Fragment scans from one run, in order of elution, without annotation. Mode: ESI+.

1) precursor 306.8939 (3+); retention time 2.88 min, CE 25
mz|RA %
90.9769|100
238.9062|21
289.1790|11
158.9636|10
260.8833|10
216.8984|9

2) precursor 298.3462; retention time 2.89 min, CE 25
mz|RA %
298.3458|100
257.2662|7
280.2339|1
234.9225|1
80.9483|1
256.2630|1
271.1438|1
252.9353|1
90.9768|1
232.9271|1
95.0855|1
82.9450|1
233.9307|1

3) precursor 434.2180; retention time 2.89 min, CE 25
mz|RA %
304.2603|100

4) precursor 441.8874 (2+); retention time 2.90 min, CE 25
mz|RA %
301.2518|100
321.7651|14

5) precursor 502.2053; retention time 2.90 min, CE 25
mz|RA %
220.9340|100
90.9769|86
304.2601|31
264.2676|26
456.2001|18
238.9450|12
313.2735|7
280.2620|7
288.9200|7
133.1015|6
80.9480|6
229.1427|5
443.2520|4

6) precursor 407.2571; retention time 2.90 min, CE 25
mz|RA %
366.2304|100
338.2357|30
320.2253|8

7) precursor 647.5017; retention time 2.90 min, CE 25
mz|RA %
366.2304|100
338.2357|12
320.2251|5

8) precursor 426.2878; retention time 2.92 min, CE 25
mz|RA %
366.2307|100
338.2359|30
320.2261|7
407.2584|6
304.2599|6
90.9768|4

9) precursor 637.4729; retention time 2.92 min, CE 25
mz|RA %
356.2017|100
338.2357|34
374.2124|17
397.2285|14
320.2255|8
184.0729|6
416.2591|5

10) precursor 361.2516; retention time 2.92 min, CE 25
mz|RA %
338.2354|100
320.2252|22
361.2514|9

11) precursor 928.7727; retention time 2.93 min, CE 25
mz|RA %
366.2305|100
407.2572|7
338.2360|6

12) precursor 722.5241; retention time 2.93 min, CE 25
mz|RA %
301.2517|100
441.8873|29
335.1895|16
367.1795|14
321.7652|11
353.2010|9
382.2028|6
413.2574|5
680.4779|5
616.4602|4

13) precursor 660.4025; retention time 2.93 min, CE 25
mz|RA %
308.2939|100
335.1052|73
217.0637|56
326.3046|18
220.0420|18
160.0424|17
184.0729|14
176.0701|7
116.0706|7
317.0949|6

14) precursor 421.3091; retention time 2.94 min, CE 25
mz|RA %
338.2357|100
380.1671|26
320.2260|22
109.0763|10
155.0101|10
361.2525|7
90.9770|5
95.0859|4
379.2603|4
380.2868|4

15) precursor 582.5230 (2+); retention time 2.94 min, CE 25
mz|RA %
301.2517|100
301.7535|27
441.8875|22
442.3891|11
321.7652|5

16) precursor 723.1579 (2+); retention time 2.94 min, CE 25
mz|RA %
301.2518|100
441.8876|49
442.3892|17
321.7650|10

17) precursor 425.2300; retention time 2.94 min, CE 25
mz|RA %
338.1979|100
384.2233|80
188.0215|43
184.0264|43
202.0368|38
198.0418|33
220.9339|27
305.2641|26
90.9769|25
384.1636|16
339.2406|14
170.0108|13
174.0062|13
288.9199|13
216.0549|12
296.1512|12
366.2322|12
226.0729|10
383.2198|10
212.0574|9
379.2245|8
240.0883|7
225.0526|7
80.9482|6
158.0108|6
321.2292|6
95.0856|5
172.0260|5
338.2358|5
237.1137|5
336.1846|4
254.1051|4
304.2579|4
113.0592|4
176.0213|4

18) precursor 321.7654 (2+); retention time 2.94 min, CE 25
mz|RA %
301.2518|100
321.7651|15
339.2393|6
169.6215|5

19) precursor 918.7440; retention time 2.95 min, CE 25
mz|RA %
356.2017|100
374.2125|18
338.2360|17
637.4731|12
397.2284|12
416.2590|5
320.2251|4

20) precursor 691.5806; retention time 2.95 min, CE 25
mz|RA %
350.2531|100
368.2639|75
184.0730|22
631.5260|20
391.2790|15
338.2367|11
386.2747|7
603.5264|5
410.3132|5
304.2606|5
366.2321|5
185.0754|4
322.2592|4

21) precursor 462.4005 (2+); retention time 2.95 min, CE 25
mz|RA %
301.2517|100
301.7534|27
321.7650|13
441.8875|11
442.3894|6

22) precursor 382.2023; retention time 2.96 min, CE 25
mz|RA %
354.2088|100
382.2067|19
352.1922|9
336.2001|4

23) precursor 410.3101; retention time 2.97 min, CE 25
mz|RA %
410.3080|100
350.2527|59
368.2659|40
369.2309|30
126.0370|25
90.9770|22
313.2036|22
220.9336|18
304.2619|15
391.2795|14
341.2348|12
82.9452|11
80.9478|6
295.1955|6
339.2410|5
282.9043|5
389.7222|5
331.2152|5
322.2610|5
232.9271|4
370.2224|4
386.2801|4
312.3265|4
116.8607|3
177.0153|3

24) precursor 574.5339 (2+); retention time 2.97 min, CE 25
mz|RA %
433.8987|100
434.4000|61
302.2683|50
293.2629|36
454.4123|35
454.9131|22
302.7695|17
574.5333|16
442.9040|15
293.7648|12
463.9281|11
443.4051|9
313.7770|9
464.4285|7
311.2728|5
314.2774|4

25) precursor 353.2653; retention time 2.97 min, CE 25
mz|RA %
353.2655|100
90.9768|2
95.0855|2
215.1695|2
109.1012|2
121.1015|1
81.0701|1
307.9119|1
279.2330|1
204.9570|1
324.9182|1
177.9591|1
338.2405|1
111.1169|1
177.8505|1
87.9522|1
80.9483|1

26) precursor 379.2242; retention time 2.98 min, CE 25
mz|RA %
338.1978|100
338.2374|62
184.0262|55
202.0368|46
188.0212|46
198.0418|36
174.0053|18
296.1498|18
216.0524|14
212.0571|12
170.0099|11
226.0735|10
320.2269|10
240.0894|10
225.0530|7
90.9771|7
211.0368|7
237.1140|7
209.0830|6
223.0990|6
361.2537|5
235.0988|5
254.1047|5
181.0517|5
172.0264|5
336.1810|5
158.0097|4
328.8627|4

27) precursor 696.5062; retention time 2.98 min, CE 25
mz|RA %
415.2355|100
313.2042|63
369.2302|36
331.2146|20
366.2310|14
295.1935|13
456.2634|7
576.4646|7
336.2204|6
387.2422|6

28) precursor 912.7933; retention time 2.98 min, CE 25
mz|RA %
350.2532|100
368.2641|75
631.5244|43
391.2799|16
410.3104|7
386.2753|7
215.1323|5
184.0724|5
603.5283|4

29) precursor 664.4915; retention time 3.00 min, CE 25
mz|RA %
383.2203|100
496.2684|55
552.3310|47
608.3927|29
495.2649|21
184.0728|20
551.3264|12
424.2481|10
440.2063|9
338.2343|9
439.2049|6
523.3976|5
591.4415|4

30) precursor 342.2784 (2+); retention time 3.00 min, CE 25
mz|RA %
301.2517|100
321.7648|15
322.2668|6

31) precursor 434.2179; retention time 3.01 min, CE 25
mz|RA %
304.2602|100
90.9768|5
220.9335|4

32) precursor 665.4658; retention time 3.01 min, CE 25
mz|RA %
592.4373|100
354.2085|25
623.5283|21
384.2238|8
383.2206|7
335.1902|7
497.2720|6
553.3338|6

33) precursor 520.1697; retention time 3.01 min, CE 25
mz|RA %
447.1408|100
90.9769|99
502.4970|49
264.2681|32
301.2108|21
280.2631|16
221.9193|15
379.1539|11
520.1703|10

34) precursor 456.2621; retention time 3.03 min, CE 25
mz|RA %
313.2042|100
415.2353|65
369.2304|35
331.2148|29
295.1936|20
336.2202|10
456.2613|5
387.2408|5
410.2574|4

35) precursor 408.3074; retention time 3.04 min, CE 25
mz|RA %
250.1772|100
81.0189|74
367.2340|74
221.1746|31
266.1718|29
94.0266|27
339.2388|22
164.1042|14
150.0887|13
178.1199|13
206.1511|13
192.1355|10
248.1614|10
236.1611|8
366.2314|8
136.0730|7
80.9482|7
108.0422|7
408.3057|6
122.0579|6
406.2915|6
321.2297|5
90.9768|5
220.1663|4
278.2073|4

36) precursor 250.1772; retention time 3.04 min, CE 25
mz|RA %
250.1770|100

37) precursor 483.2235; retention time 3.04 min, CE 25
mz|RA %
437.2177|100
363.1808|30
198.9883|29
353.2654|18
381.1897|10
342.3072|8
391.2133|6
404.2074|5
97.0262|5

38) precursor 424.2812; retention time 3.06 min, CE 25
mz|RA %
220.9339|100
288.9208|68
96.9927|61
90.9770|59
304.2596|41
383.2204|29
266.1516|26
237.1475|21
252.1353|20
222.1252|12
149.0231|10
239.1471|8
110.0006|6
355.2125|6
133.0858|6
89.0599|5
383.2732|4
80.9478|4

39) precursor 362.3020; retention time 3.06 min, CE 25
mz|RA %
362.3011|100
339.2414|4
294.8778|2
164.9205|2
90.9771|2
158.9636|2
327.2523|1
321.2258|1
300.2878|1
266.8913|1
316.8682|1
96.9217|1
338.2365|1

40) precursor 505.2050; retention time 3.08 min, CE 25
mz|RA %
437.2177|100
90.9769|69
363.1809|38
220.9342|34
301.2105|33
288.9210|32
431.1694|31
198.9884|29
403.1742|17
505.2054|14
381.1921|12
391.2104|7
404.2061|6
462.2679|5
97.0263|5
266.9759|4

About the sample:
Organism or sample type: Homo sapiens
Instrument: ABI Sciex 6600 TripleTOF
Study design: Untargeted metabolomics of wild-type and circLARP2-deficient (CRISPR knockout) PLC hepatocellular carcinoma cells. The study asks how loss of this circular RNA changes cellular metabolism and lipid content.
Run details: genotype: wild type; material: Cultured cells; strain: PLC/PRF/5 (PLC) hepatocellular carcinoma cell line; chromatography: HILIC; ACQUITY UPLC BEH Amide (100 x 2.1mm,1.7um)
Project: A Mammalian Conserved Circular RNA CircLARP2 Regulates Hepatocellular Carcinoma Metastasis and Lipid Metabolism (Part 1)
